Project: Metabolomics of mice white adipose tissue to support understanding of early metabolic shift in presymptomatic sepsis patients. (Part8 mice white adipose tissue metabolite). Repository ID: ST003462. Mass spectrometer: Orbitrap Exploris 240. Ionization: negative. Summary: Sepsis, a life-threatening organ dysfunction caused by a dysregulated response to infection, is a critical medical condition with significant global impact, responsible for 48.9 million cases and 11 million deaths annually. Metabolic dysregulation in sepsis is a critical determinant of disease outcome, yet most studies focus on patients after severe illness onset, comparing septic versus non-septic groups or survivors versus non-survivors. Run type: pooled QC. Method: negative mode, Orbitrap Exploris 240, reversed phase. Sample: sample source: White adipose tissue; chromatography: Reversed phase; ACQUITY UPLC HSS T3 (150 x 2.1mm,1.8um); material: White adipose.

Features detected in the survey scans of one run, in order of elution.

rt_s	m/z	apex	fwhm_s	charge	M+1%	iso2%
327	185.845	1.3e5	12	-	-	-
327	279.099	9.7e4	3	-	-	-
327	320.886	7.5e4	27	-	-	-
327	316.801	6.5e4	9	-	-	-
327	376.956	6.4e4	3	-	-	-
327	476.777	6.0e4	22	-	-	-
327	466.817	3.5e4	25	-	-	-
327	298.835	3.5e4	18	-	-	-
327	214.880	3.3e4	10	-	-	-
327	210.867	3.2e4	18	-	-	-
327	134.875	3.2e4	25	-	-	-
327	375.843	3.2e4	25	-	-	-
328	153.900	1.0e5	25	-	-	-
328	204.897	4.2e4	25	-	-	-
328	279.905	4.1e4	8	-	-	-
328	178.880	3.8e4	9	-	-	-
328	224.895	3.8e4	8	-	-	-
329	209.834	1.2e5	8	-	-	-
329	129.867	1.1e5	8	-	-	-
329	201.889	8.9e4	8	-	-	-
329	133.907	7.8e4	14	-	-	-
329	195.811	6.8e4	8	-	-	-
329	416.847	4.6e4	52	-	-	-
329	199.805	4.3e4	8	-	-	-
330	143.935	1.2e5	27	-	-	-
330	158.908	8.7e4	2	-	-	-
330	326.060	2.0e5	4	-	-	-
330	436.135	1.3e5	3	-	-	-
330	376.010	9.8e4	5	-	-	-
330	390.149	8.5e4	3	-	-	-
330	480.145	8.4e4	3	-	-	-
330	255.045	8.3e4	3	-	-	-
330	272.125	7.8e4	2	-	-	-
330	429.978	7.1e4	4	-	-	-
330	457.146	6.9e4	3	-	-	-
330	766.040	6.6e4	4	-	-	-
330	175.942	6.3e4	3	-	-	-
330	325.014	6.0e4	4	-	-	-
330	185.947	6.0e4	6	-	-	-
330	346.007	4.8e4	4	-	-	-
330	473.988	4.1e4	3	-	-	-
330	493.994	3.8e4	3	-	-	-
331	154.089	2.0e5	3	-	-	-
331	188.941	1.7e5	5	-	-	-
331	662.158	1.7e5	3	-	-	-
331	488.178	1.6e5	3	-	-	-
331	603.107	1.2e5	3	-	-	-
331	229.937	1.1e5	6	-	-	-
331	157.931	1.1e5	3	-	-	-
331	162.983	1.0e5	9	-	-	-
331	302.080	9.3e4	3	-	-	-
331	316.057	8.6e4	4	-	-	-
331	143.952	8.1e4	4	-	-	-
331	460.214	7.9e4	3	-	-	-
331	199.007	7.0e4	5	-	-	-
331	180.034	6.5e4	6	-	-	-
331	306.028	6.3e4	4	-	-	-
331	309.983	5.9e4	3	-	-	-
331	110.976	5.0e4	6	-	-	-
331	274.062	4.9e4	3	-	-	-
331	205.035	4.6e4	3	-	-	-
331	126.905	4.6e4	7	-	-	-
331	344.006	4.1e4	3	-	-	-
331	331.115	3.7e4	3	-	-	-
331	191.020	3.6e4	5	-	-	-
331	189.940	3.6e4	7	-	-	-
331	508.010	3.3e4	3	-	-	-
331	340.008	3.3e4	3	-	-	-
332	267.080	1.5e5	3	-	-	-
332	125.036	1.4e5	3	-	-	-
332	240.109	1.2e5	3	-	-	-
332	591.107	1.2e5	3	1	35	-
332	386.039	1.1e5	5	-	-	-
332	570.285	9.3e4	3	-	-	-
332	639.246	9.1e4	3	-	-	-
332	382.011	8.8e4	3	-	-	-
332	467.124	8.2e4	3	-	-	-
332	300.066	6.2e4	3	-	-	-
332	290.057	5.9e4	3	-	-	-
332	301.989	5.8e4	4	-	-	-
332	203.087	5.7e4	5	-	-	-
332	272.047	4.9e4	4	-	-	-
332	659.094	4.6e4	3	-	-	-
332	186.934	4.6e4	6	-	-	-
332	201.071	4.2e4	3	-	-	-
332	343.007	4.0e4	3	-	-	-
332	141.936	3.9e4	5	-	-	-
332	203.074	3.5e4	7	-	-	-
332	405.073	3.5e4	3	-	-	-
332	448.010	3.4e4	3	-	-	-
332	512.123	1.7e5	3	-	-	-
332	463.982	1.3e5	5	1	19	-
332	399.083	1.1e5	5	-	-	-
332	331.030	1.0e5	4	-	-	-
332	262.018	9.2e4	4	-	-	-
332	511.133	8.3e4	3	-	-	-
332	321.001	8.3e4	5	-	-	-
332	357.052	7.8e4	5	-	-	-
332	335.042	6.2e4	5	-	-	-
332	305.989	6.1e4	4	-	-	-
332	329.057	4.8e4	3	-	-	-
332	399.172	4.1e4	3	-	-	-
332	316.018	3.9e4	4	-	-	-
332	384.010	3.6e4	3	-	-	-
332	378.007	3.3e4	5	-	-	-
332	398.087	3.2e4	3	-	-	-
333	316.038	9.2e4	5	-	-	-
333	609.914	4.4e4	4	-	-	-
333	375.003	3.4e4	3	-	-	-
334	550.111	2.0e5	2	-	-	-
334	392.128	1.1e5	3	-	-	-
334	371.266	7.5e4	3	-	-	-
334	467.933	1.7e5	3	-	-	-
334	291.942	1.4e5	3	-	-	-
334	301.970	1.2e5	3	-	-	-
334	288.937	1.2e5	3	-	-	-
334	496.055	1.2e5	3	-	-	-
334	254.976	1.1e5	3	-	-	-
334	455.932	1.1e5	3	-	-	-
334	355.000	1.1e5	3	-	-	-
334	349.868	1.0e5	12	-	-	-
334	143.935	9.3e4	69	-	-	-
334	312.951	8.6e4	3	-	-	-
334	377.989	8.0e4	3	-	-	-
334	290.934	7.6e4	3	-	-	-
334	367.960	7.4e4	3	-	-	-
334	322.980	7.3e4	3	-	-	-
334	318.011	7.2e4	3	-	-	-
334	306.999	6.9e4	3	-	-	-
334	300.963	6.7e4	3	-	-	-
334	253.967	6.7e4	3	-	-	-
334	630.866	6.6e4	3	-	-	-
334	422.987	6.3e4	3	-	-	-
334	147.045	5.8e4	3	-	-	-
334	280.041	4.1e4	3	-	-	-
334	308.006	3.3e4	3	-	-	-
335	247.112	1.4e5	3	-	-	-
335	256.955	1.1e5	75	-	-	-
335	134.988	8.9e4	60	-	-	-
335	158.908	6.2e4	6	-	-	-
335	156.895	4.4e4	14	-	-	-
335	103.920	3.9e4	28	-	-	-
335	426.929	3.8e4	3	-	-	-
336	172.830	8.7e4	54	-	-	-
336	163.941	8.3e4	39	-	-	-
336	267.848	4.7e4	36	-	-	-
336	275.919	3.6e4	4	-	-	-
337	170.833	1.5e5	60	-	-	-
337	129.867	1.2e5	34	-	-	-
337	168.836	9.9e4	58	-	-	-
337	265.851	8.1e4	46	-	-	-
337	189.870	7.7e4	13	-	-	-
337	258.146	4.4e4	3	-	-	-
337	815.440	4.1e4	3	-	-	-
338	246.965	4.0e4	52	-	-	-
338	344.866	3.3e4	39	-	-	-
339	293.114	1.7e5	3	-	-	-
339	228.960	3.3e4	44	-	-	-
340	279.135	1.7e5	3	-	-	-
340	141.913	4.2e4	57	-	-	-
340	275.880	6.1e4	65	-	-	-
341	187.109	5.0e4	3	-	-	-
342	174.829	4.5e4	19	-	-	-
342	223.840	3.5e4	30	-	-	-
342	238.875	1.2e5	13	-	-	-
342	213.873	8.9e4	34	-	-	-
342	91.912	6.8e4	67	-	-	-
342	153.913	6.6e4	28	-	-	-
342	230.843	5.2e4	13	-	-	-
342	285.853	3.8e4	9	-	-	-
342	265.890	3.5e4	9	-	-	-
342	163.897	3.3e4	4	-	-	-
342	169.907	3.1e4	35	-	-	-
343	163.847	1.7e5	13	-	-	-
343	161.850	1.6e5	13	-	-	-
343	201.889	1.6e5	12	-	-	-
343	209.834	1.5e5	13	-	-	-
343	219.863	1.4e5	34	-	-	-
343	197.808	1.1e5	13	-	-	-
343	148.879	1.1e5	13	-	-	-
343	187.873	9.9e4	13	-	-	-
343	223.902	9.3e4	38	-	-	-
343	228.846	9.1e4	13	-	-	-
343	199.899	9.0e4	33	-	-	-
343	255.822	9.0e4	33	-	-	-
343	195.811	9.0e4	13	-	-	-
343	248.904	9.0e4	100	-	-	-
343	203.886	7.8e4	9	-	-	-
343	279.905	7.6e4	6	-	-	-
343	123.878	7.2e4	13	-	-	-
343	283.856	6.8e4	12	-	-	-
343	119.908	6.3e4	4	-	-	-
343	242.887	6.2e4	8	-	-	-
343	165.844	6.1e4	13	-	-	-
343	199.805	4.7e4	16	-	-	-
343	143.884	4.3e4	26	-	-	-
343	185.875	4.2e4	7	-	-	-
343	150.876	3.9e4	12	-	-	-
343	157.863	3.4e4	7	-	-	-
344	257.819	8.1e4	32	-	-	-
